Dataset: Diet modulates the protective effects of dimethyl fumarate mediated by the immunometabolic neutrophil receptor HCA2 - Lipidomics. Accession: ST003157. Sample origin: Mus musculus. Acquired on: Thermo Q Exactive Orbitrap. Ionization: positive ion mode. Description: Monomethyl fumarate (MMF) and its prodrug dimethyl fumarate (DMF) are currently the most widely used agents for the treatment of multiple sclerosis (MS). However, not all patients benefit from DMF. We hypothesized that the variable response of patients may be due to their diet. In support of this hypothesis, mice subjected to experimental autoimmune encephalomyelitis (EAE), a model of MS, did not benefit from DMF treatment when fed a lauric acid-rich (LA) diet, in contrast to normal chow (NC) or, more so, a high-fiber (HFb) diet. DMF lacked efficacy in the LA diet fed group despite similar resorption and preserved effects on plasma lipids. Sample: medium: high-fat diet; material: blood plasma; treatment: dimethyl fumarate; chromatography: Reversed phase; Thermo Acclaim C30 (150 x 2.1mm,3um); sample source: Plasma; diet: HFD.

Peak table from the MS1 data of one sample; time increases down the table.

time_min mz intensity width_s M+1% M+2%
7.22 597.487 6.6e5 12 - -
7.22 1431.838 6.3e5 12 - -
7.22 1153.718 6.2e5 9 76 -
7.22 936.608 4.0e5 15 - -
7.22 1191.697 3.5e5 10 - -
7.22 1063.479 3.1e5 12 - -
7.22 647.503 3.0e5 12 - -
7.22 709.827 1.9e5 12 - -
7.22 389.972 1.8e5 9 - -
7.26 704.521 3.8e6 19 40 10
7.26 844.505 2.4e6 11 49 -
7.26 757.546 1.7e6 16 - -
7.26 728.520 1.2e6 19 43 -
7.26 718.833 9.1e5 20 - -
7.26 792.493 6.3e5 11 43 30
7.26 796.583 5.2e5 11 - -
7.26 1105.696 4.9e5 9 - -
7.26 1398.810 4.5e5 10 - -
7.26 1091.248 4.3e5 20 - -
7.26 1477.068 3.2e5 17 - -
7.26 834.476 2.3e5 9 - -
7.29 733.174 8.3e5 16 94 -
7.29 719.167 5.5e5 25 - -
7.29 829.678 4.4e5 17 - -
7.29 858.523 4.1e5 17 - -
7.29 1420.787 3.2e5 8 - -
7.32 861.495 4.2e5 20 - -
7.36 774.563 9.4e6 13 50 12
7.36 796.545 2.2e6 14 52 -
7.36 762.504 1.1e6 11 54 -
7.36 1606.079 8.6e5 10 93 -
7.36 718.499 8.5e5 25 39 -
7.36 1068.731 7.7e5 14 72 -
7.36 910.507 7.5e5 16 74 57
7.36 1554.104 7.4e5 6 - -
7.36 1056.510 6.5e5 13 52 -
7.36 590.479 6.2e5 11 - -
7.36 1556.057 5.7e5 20 114 -
7.36 1503.082 5.2e5 10 79 -
7.36 812.520 5.1e5 14 - -
